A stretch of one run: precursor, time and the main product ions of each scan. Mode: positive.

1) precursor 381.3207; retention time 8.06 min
117.068 [0.535]
127.147 [0.655]
135.009 [0.690]
135.115 [0.914]
138.139 [0.345]
152.001 [0.949]
193.831 [0.293]
229.062 [0.690]
231.217 [0.707]
237.119 [0.655]
255.130 [0.690]
261.042 [0.879]
267.261 [0.827]
268.274 [0.621]
281.144 [0.431]
281.227 [0.586]
283.159 [0.690]
283.236 [0.655]
302.254 [0.414]
314.993 [0.397]
316.227 [0.535]
317.066 [0.742]
321.376 [0.604]
327.232 [1.000]
333.802 [0.448]
361.314 [0.638]
370.266 [0.897]
379.002 [0.517]
379.324 [0.690]

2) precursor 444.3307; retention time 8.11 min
149.138 [0.354]
173.152 [0.285]
203.184 [0.308]
205.186 [0.246]
206.940 [0.292]
209.130 [0.331]
235.238 [0.323]
279.711 [0.277]
293.230 [0.385]
308.951 [0.292]
323.233 [0.254]
333.184 [0.362]
381.349 [0.269]
398.283 [0.223]
402.272 [0.415]
421.296 [0.339]
424.353 [0.300]
426.323 [0.339]
426.384 [0.239]
427.333 [0.362]
441.231 [0.323]
441.312 [0.239]
441.359 [0.515]
441.770 [0.400]
442.122 [0.323]
442.323 [1.000]

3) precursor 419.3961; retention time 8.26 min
107.068 [1.000]
117.090 [0.650]
127.149 [0.817]
131.125 [0.667]
133.082 [0.767]
175.135 [0.734]
177.113 [0.667]
177.164 [0.767]
184.109 [0.717]
196.127 [0.583]
205.186 [0.617]
227.239 [0.667]
284.021 [0.617]
285.276 [0.634]
296.905 [0.750]
313.311 [0.533]
314.301 [0.683]
331.294 [0.450]
335.218 [0.533]
348.270 [0.600]
353.302 [0.217]
354.305 [0.550]
375.349 [0.417]
375.712 [0.634]
417.180 [0.667]

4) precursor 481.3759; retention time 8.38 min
147.045 [0.333]
165.012 [0.476]
173.077 [0.324]
179.095 [0.362]
201.176 [0.286]
208.955 [0.353]
213.147 [0.486]
223.134 [0.457]
233.757 [0.495]
241.835 [0.229]
272.200 [0.619]
275.249 [0.286]
276.872 [0.371]
279.155 [0.295]
292.965 [0.333]
313.258 [0.391]
325.269 [0.343]
329.977 [0.333]
335.287 [0.419]
341.227 [0.276]
346.305 [0.324]
374.756 [0.229]
397.311 [0.409]
414.195 [0.229]
457.315 [0.248]
459.790 [0.429]
478.027 [0.333]
478.367 [0.295]
479.168 [0.267]
479.295 [0.438]
479.356 [1.000]
479.434 [0.448]

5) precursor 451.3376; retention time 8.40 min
111.048 [0.810]
121.062 [0.582]
133.085 [0.468]
155.104 [0.620]
232.135 [0.646]
265.048 [0.443]
294.209 [0.608]
308.791 [0.494]
315.994 [0.494]
324.380 [0.481]
326.761 [0.658]
343.234 [0.570]
349.278 [0.443]
350.819 [0.519]
353.740 [0.722]
361.360 [0.468]
381.303 [0.456]
390.254 [0.582]
393.204 [0.519]
408.291 [0.456]
412.398 [0.532]
435.355 [0.633]
441.315 [0.696]
448.282 [0.544]
448.755 [0.430]
449.282 [1.000]
449.344 [0.494]
449.382 [0.570]

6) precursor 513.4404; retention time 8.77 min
107.968 [0.065]
115.062 [0.043]
124.051 [0.044]
139.074 [0.045]
209.122 [0.040]
246.208 [0.063]
255.149 [0.048]
270.983 [0.034]
288.918 [0.035]
309.989 [0.072]
313.187 [0.036]
313.265 [0.039]
324.050 [0.045]
336.100 [0.035]
339.274 [0.039]
344.019 [0.039]
349.251 [0.037]
381.279 [0.040]
425.259 [0.044]
434.377 [0.036]
488.984 [0.042]
504.136 [0.051]
508.103 [0.043]
509.153 [0.042]
509.342 [0.050]
509.859 [0.419]
509.976 [0.074]
510.146 [0.035]
510.355 [1.000]
510.858 [0.376]
510.932 [0.043]
510.993 [0.051]
511.365 [0.121]
511.559 [0.045]
511.797 [0.036]
511.864 [0.035]

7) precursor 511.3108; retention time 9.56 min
100.066 [0.080]
135.002 [0.145]
142.938 [1.000]
143.020 [0.071]
143.941 [0.103]
144.937 [0.153]
145.101 [0.086]
169.202 [0.121]
174.023 [0.124]
242.936 [0.106]
272.318 [0.103]
273.064 [0.115]
309.990 [0.215]
314.022 [0.091]
314.382 [0.109]
315.003 [0.142]
328.828 [0.044]
345.219 [0.083]
411.169 [0.062]
463.994 [0.080]
469.314 [0.086]
476.309 [0.100]
479.345 [0.903]
479.849 [0.277]
480.343 [0.139]
480.844 [0.124]
486.820 [0.041]
508.341 [0.127]
508.546 [0.127]
508.793 [0.136]
508.870 [0.136]
509.202 [0.050]
509.236 [0.086]
509.366 [0.280]
509.440 [0.044]

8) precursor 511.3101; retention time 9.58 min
83.949 [0.091]
108.969 [0.089]
134.999 [0.039]
142.939 [1.000]
143.943 [0.085]
144.936 [0.103]
145.099 [0.066]
175.143 [0.068]
200.065 [0.062]
231.045 [0.091]
242.918 [0.112]
254.238 [0.089]
264.972 [0.076]
269.942 [0.033]
270.986 [0.085]
309.987 [0.054]
311.007 [0.091]
381.967 [0.041]
397.917 [0.054]
443.311 [0.078]
447.658 [0.103]
451.253 [0.050]
456.285 [0.109]
479.355 [0.128]
479.572 [0.066]
479.846 [0.174]
484.378 [0.054]
488.319 [0.091]
507.273 [0.087]
508.336 [0.083]
508.394 [0.043]
509.226 [0.072]
509.346 [0.087]
509.606 [0.076]

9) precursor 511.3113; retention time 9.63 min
102.111 [0.024]
111.115 [0.105]
135.000 [0.105]
142.940 [1.000]
144.929 [0.098]
144.965 [0.049]
145.013 [0.064]
217.108 [0.095]
226.949 [0.051]
242.928 [0.147]
257.163 [0.090]
260.949 [0.103]
270.970 [0.042]
283.270 [0.090]
309.977 [0.054]
323.083 [0.100]
323.370 [0.054]
330.006 [0.081]
369.367 [0.056]
453.796 [0.073]
465.261 [0.088]
479.351 [0.105]
479.834 [0.142]
480.354 [0.130]
488.329 [0.103]
507.328 [0.122]
507.821 [0.110]
508.274 [0.115]
508.331 [0.166]
508.548 [0.081]
508.858 [0.054]
509.190 [0.051]
509.226 [0.081]
509.262 [0.098]
509.298 [0.171]
509.353 [0.103]

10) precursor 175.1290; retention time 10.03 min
147.103 [0.286]
159.079 [0.230]
168.820 [0.079]
173.078 [1.000]
173.158 [0.135]
175.126 [0.373]

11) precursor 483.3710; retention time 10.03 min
173.077 [0.708]
200.062 [0.528]
260.897 [0.653]
263.775 [0.375]
276.909 [0.611]
280.970 [0.569]
330.248 [0.708]
349.839 [0.500]
387.781 [0.681]
415.958 [0.500]
416.977 [0.083]
480.815 [0.653]
481.254 [1.000]
481.824 [0.542]

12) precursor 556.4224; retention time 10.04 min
139.913 [0.542]
237.162 [0.525]
252.195 [0.848]
462.876 [1.000]
474.834 [0.729]
553.366 [0.678]
553.558 [0.305]
554.388 [0.729]

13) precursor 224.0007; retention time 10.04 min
97.100 [0.280]
98.964 [0.306]
101.951 [0.567]
110.071 [0.280]
123.040 [0.567]
125.042 [0.280]
131.001 [0.325]
132.887 [0.318]
137.971 [0.325]
140.960 [0.350]
142.937 [0.306]
142.977 [1.000]
144.962 [0.363]
146.989 [0.299]
149.972 [0.299]
153.951 [0.299]
160.990 [0.586]
162.119 [0.325]
163.943 [0.299]
167.012 [0.554]
169.022 [0.325]
170.978 [0.293]
171.105 [0.420]
171.122 [0.318]
178.015 [0.299]
178.057 [0.287]
182.095 [0.293]
184.001 [0.287]
185.018 [0.287]
192.145 [0.427]
192.948 [0.331]
193.114 [0.325]
196.054 [0.299]
209.007 [0.357]
211.101 [0.331]
216.957 [0.293]

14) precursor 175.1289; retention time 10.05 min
113.072 [0.346]
114.069 [0.779]
116.067 [0.567]
127.983 [0.452]
130.099 [0.289]
130.999 [0.558]
132.010 [0.394]
133.931 [0.442]
135.926 [0.356]
141.952 [0.212]
143.028 [0.308]
143.109 [0.096]
143.950 [0.394]
144.974 [0.452]
145.027 [0.423]
153.958 [0.308]
157.023 [0.298]
158.087 [0.327]
159.078 [1.000]
162.164 [0.087]
171.098 [0.548]

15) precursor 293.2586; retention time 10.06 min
75.068 [0.095]
112.897 [0.089]
114.892 [0.056]
114.925 [0.098]
122.928 [0.071]
142.123 [0.056]
149.120 [0.068]
150.013 [0.065]
160.134 [1.000]
160.158 [0.068]
161.136 [0.256]
162.129 [0.071]
165.985 [0.054]
184.072 [0.060]
185.145 [0.059]
226.952 [0.051]
235.895 [0.035]
250.936 [0.078]
274.210 [0.063]

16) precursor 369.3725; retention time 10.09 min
98.923 [0.482]
115.053 [0.675]
119.090 [0.446]
135.004 [0.639]
149.130 [1.000]
159.115 [0.361]
161.137 [0.301]
165.158 [0.506]
165.998 [0.506]
175.143 [0.325]
187.144 [0.482]
203.173 [0.627]
243.223 [0.398]
247.240 [0.313]
249.256 [0.554]
261.261 [0.566]
274.273 [0.361]
306.856 [0.422]
367.259 [0.385]

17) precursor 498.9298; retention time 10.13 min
118.074 [0.130]
132.986 [0.134]
158.956 [0.219]
199.848 [0.021]
207.955 [0.160]
209.033 [0.185]
218.841 [0.025]
221.147 [0.206]
226.060 [0.172]
226.952 [1.000]
227.954 [0.118]
229.764 [0.156]
233.176 [0.134]
267.785 [0.025]
268.000 [0.084]
275.959 [0.147]
294.950 [0.185]
294.995 [0.126]
362.938 [0.193]
430.917 [0.059]
451.152 [0.130]
454.234 [0.143]
464.328 [0.198]
478.327 [0.198]
496.325 [0.059]
497.245 [0.147]
497.305 [0.160]
497.382 [0.189]

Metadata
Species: Homo sapiens
Instrument: maXis
Clinical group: healthy
Extract: ethanol-water (1:1)
Method: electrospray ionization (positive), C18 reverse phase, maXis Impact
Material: skin swab
Project: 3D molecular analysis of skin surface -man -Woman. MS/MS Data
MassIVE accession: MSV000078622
